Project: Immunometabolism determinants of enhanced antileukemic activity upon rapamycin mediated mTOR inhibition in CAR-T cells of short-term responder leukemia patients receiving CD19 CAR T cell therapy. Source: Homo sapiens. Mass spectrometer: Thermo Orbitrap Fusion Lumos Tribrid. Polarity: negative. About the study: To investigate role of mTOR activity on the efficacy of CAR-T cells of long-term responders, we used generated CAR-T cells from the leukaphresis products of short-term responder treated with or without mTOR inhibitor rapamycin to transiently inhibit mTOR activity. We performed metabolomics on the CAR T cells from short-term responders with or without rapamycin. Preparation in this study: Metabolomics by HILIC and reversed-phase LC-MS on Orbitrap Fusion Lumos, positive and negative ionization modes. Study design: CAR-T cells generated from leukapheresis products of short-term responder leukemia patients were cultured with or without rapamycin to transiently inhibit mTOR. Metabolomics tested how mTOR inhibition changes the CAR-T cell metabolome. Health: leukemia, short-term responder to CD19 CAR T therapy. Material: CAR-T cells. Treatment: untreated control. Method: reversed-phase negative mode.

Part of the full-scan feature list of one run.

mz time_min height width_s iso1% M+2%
155.8658 1.79 1.7e5 8 - -
330.9725 1.79 1.4e5 6 - -
144.9902 1.79 1.3e5 5 - -
438.8847 1.79 1.3e5 11 - -
265.9669 1.79 1.2e5 7 - -
692.9728 1.79 1.1e5 4 34 -
653.0957 1.79 1.0e5 4 - -
511.0559 1.79 9.7e4 4 - -
554.8787 1.79 9.4e4 6 33 -
161.9925 1.79 9.3e4 9 - -
431.0364 1.79 9.2e4 4 - -
440.0144 1.79 8.2e4 4 - -
314.9944 1.79 8.1e4 6 - -
434.0552 1.79 7.5e4 5 - -
239.0093 1.79 7.2e4 7 - -
449.0126 1.79 7.0e4 4 - -
481.9640 1.79 7.0e4 5 - -
444.8505 1.79 6.9e4 7 - -
285.0143 1.80 3.7e5 9 14 -
249.9721 1.80 3.4e5 7 - -
256.9722 1.80 2.7e5 6 - -
165.9873 1.80 2.4e5 7 - -
518.9021 1.80 2.0e5 6 - -
393.8872 1.80 1.9e5 7 - -
289.9676 1.80 1.7e5 6 - -
292.9559 1.80 1.5e5 7 - -
461.9660 1.80 1.3e5 5 - -
279.9080 1.80 9.3e4 7 - -
336.9387 1.80 8.4e4 7 - -
278.9974 1.80 7.6e4 6 - -
184.9549 1.80 7.1e4 5 - -
186.9857 1.80 7.0e4 5 - -
428.8559 1.80 6.9e4 10 - -
289.9370 1.81 1.7e5 8 - -
295.9664 1.81 8.3e4 8 - -
114.9894 1.83 5.8e5 3 - -
233.8820 1.83 7.2e4 15 - -
497.9249 1.84 8.4e4 10 - -
506.8717 1.84 7.3e4 10 - -
151.0262 1.85 2.5e5 5 - -
231.8849 1.85 2.2e5 14 - -
353.0018 1.85 1.4e5 7 - -
361.9495 1.86 6.3e5 10 10 -
331.0198 1.86 3.6e5 6 - -
264.9344 1.86 8.4e4 7 - -
213.9111 1.86 6.8e4 6 - -
212.9109 1.87 5.8e5 8 - -
210.9625 1.87 2.3e5 6 - -
111.7067 1.87 7.0e4 8 - -
275.9185 1.88 1.8e5 10 - -
232.9445 1.88 8.8e4 11 - -
411.8936 1.89 7.1e5 6 9 -
439.8885 1.89 5.6e5 6 11 6
478.9224 1.89 4.3e5 6 9 -
152.9781 1.89 3.0e5 8 - -
674.8488 1.89 3.0e5 5 18 -
382.9402 1.89 2.3e5 6 - -
361.8725 1.89 1.9e5 8 15 28
343.9062 1.89 1.9e5 8 - -
396.8913 1.89 1.3e5 7 - -
170.9444 1.89 1.2e5 8 - -
394.8905 1.89 1.1e5 7 - -
349.8481 1.89 1.0e5 8 - -
547.8685 1.89 9.9e4 5 - -
309.8797 1.89 9.0e4 19 - -
692.7908 1.89 8.7e4 5 - -
316.8745 1.89 8.6e4 7 - -
400.9040 1.89 7.7e4 6 - -
505.8798 1.89 6.9e4 6 - -
505.8970 1.89 6.9e4 6 - -
326.9034 1.89 6.8e4 8 - -
402.8988 1.90 7.6e5 6 10 6
643.8513 1.90 4.6e5 6 16 -
520.9103 1.90 3.9e5 7 - -
575.8635 1.90 3.9e5 5 14 -
309.9012 1.90 3.7e5 10 12 -
180.9732 1.90 3.3e5 13 - -
303.9136 1.90 2.9e5 10 - -
154.9738 1.90 2.4e5 9 - -
333.8774 1.90 1.9e5 7 - -
355.8377 1.90 1.7e5 8 - -
362.9409 1.90 1.5e5 6 - -
410.9353 1.90 1.3e5 6 - -
656.8858 1.90 1.3e5 6 - -
378.9186 1.90 1.2e5 6 - -
565.8345 1.90 1.2e5 6 - -
536.8793 1.90 1.2e5 6 - -
498.9159 1.90 1.1e5 5 - -
683.8437 1.90 1.1e5 5 - -
828.7663 1.90 1.1e5 4 - -
266.9238 1.90 1.1e5 11 - -
258.9159 1.90 9.7e4 10 - -
697.9246 1.90 9.6e4 6 - -
405.8947 1.90 8.2e4 5 - -
334.9114 1.90 8.1e4 8 - -
514.8932 1.90 7.9e4 6 - -
541.8701 1.90 7.3e4 5 - -
114.2864 1.90 7.1e4 10 - -
371.9010 1.91 2.0e5 9 - -
238.8583 1.91 7.6e4 8 - -
293.8849 1.92 9.7e4 10 - -
283.8560 1.94 2.7e5 10 - -
277.8212 1.95 7.1e5 10 - -
285.8530 1.95 1.8e5 9 - -
333.8386 1.95 1.3e5 10 - -
279.8182 1.95 8.8e4 9 - -
248.9542 1.95 7.5e4 4 - -
271.8318 1.96 1.5e5 10 - -
118.9268 1.96 1.5e5 8 - -
335.8357 1.96 9.2e4 10 - -
264.0103 1.98 1.8e5 5 - -
346.0696 1.98 1.6e5 5 - -
376.9992 1.98 1.4e5 5 - -
398.9812 1.98 1.2e5 5 34 -
408.9329 1.98 7.3e4 6 - -
279.0598 1.99 6.7e5 5 11 -
247.9943 1.99 3.7e5 6 - -
226.0123 1.99 2.3e5 6 - -
267.9531 1.99 2.2e5 6 11 -
309.9896 1.99 1.6e5 5 - -
340.9454 1.99 1.6e5 6 - -
217.9313 1.99 1.4e5 5 - -
366.8932 1.99 1.2e5 5 - -
264.9261 1.99 8.5e4 6 - -
345.9664 1.99 7.8e4 5 - -
257.0780 1.99 7.8e4 5 - -
322.9404 1.99 7.7e4 6 - -
337.0184 1.99 7.5e4 5 - -
257.9932 1.99 7.4e4 6 - -
368.8904 1.99 6.9e4 5 - -
129.0323 1.99 6.7e4 6 - -
227.9605 2.00 3.2e5 6 - -
252.9004 2.00 3.1e5 5 - -
262.9290 2.00 2.7e5 6 - -
235.9681 2.00 1.1e5 6 - -
389.8856 2.00 8.0e4 6 - -
298.9059 2.00 7.8e4 6 - -
281.9735 2.00 7.4e4 6 - -
350.8854 2.00 7.3e4 5 - -
253.9081 2.00 7.3e4 6 - -
272.9578 2.01 5.3e5 6 6 -
292.8711 2.01 3.3e5 5 - -
254.8973 2.01 2.1e5 5 - -
348.8882 2.01 1.1e5 5 - -
246.9346 2.01 7.6e4 6 - -
180.0667 2.03 4.0e5 5 12 -
587.0303 2.03 9.3e4 23 - -
238.0253 2.03 7.1e4 5 - -
117.9287 2.04 6.0e5 52 - -
248.0541 2.04 1.8e5 5 17 -
115.0036 2.04 7.0e4 5 - -
160.8422 2.05 5.4e5 15 - -
162.8392 2.05 5.1e5 16 - -
157.8631 2.06 3.2e5 10 - -
159.8602 2.06 1.8e5 9 - -
164.8362 2.06 1.8e5 15 - -
219.8456 2.07 2.6e5 14 - -
118.9270 2.07 1.6e5 36 - -
203.8444 2.07 1.2e5 9 - -
342.8251 2.07 9.8e4 9 - -
187.8737 2.07 9.6e4 9 - -
172.9372 2.07 8.2e4 17 - -
213.8732 2.07 7.5e4 9 - -
206.9727 2.07 7.1e4 13 - -
184.9160 2.07 7.1e4 22 - -
145.9309 2.08 6.3e5 20 3 -
127.8703 2.08 2.9e5 9 - -
197.9024 2.08 2.6e5 18 - -
135.9021 2.08 2.5e5 16 - -
265.8510 2.08 1.7e5 10 - -
179.8416 2.08 1.2e5 35 - -
158.9786 2.08 1.2e5 19 - -
170.8709 2.08 1.1e5 9 - -
275.8797 2.08 1.0e5 8 - -
628.0569 2.08 1.0e5 17 - -
655.1093 2.08 8.7e4 7 25 -
251.8223 2.08 7.3e4 17 - -
125.8732 2.09 4.3e5 10 - -
633.1273 2.09 3.1e5 7 26 10
352.8539 2.09 2.6e5 11 - -
239.9031 2.09 1.8e5 17 - -
163.8470 2.09 1.7e5 8 - -
163.8975 2.09 1.4e5 9 - -
192.9290 2.09 1.4e5 23 - -
219.8626 2.09 1.3e5 9 - -
229.8743 2.09 1.3e5 15 - -
173.9263 2.09 1.2e5 10 - -
231.8634 2.09 9.8e4 23 - -
199.8991 2.09 9.8e4 14 - -
136.9098 2.09 9.7e4 21 - -
223.9019 2.09 7.0e4 15 - -
209.8338 2.10 6.4e5 8 - -
190.9286 2.10 5.0e5 20 - -
174.9562 2.10 3.7e5 19 - -
146.9386 2.10 3.1e5 19 - -
241.8922 2.10 3.0e5 22 - -
233.9309 2.10 2.2e5 17 - -
261.8510 2.10 2.1e5 19 - -
161.8500 2.10 2.0e5 8 - -
188.9078 2.10 1.9e5 23 - -
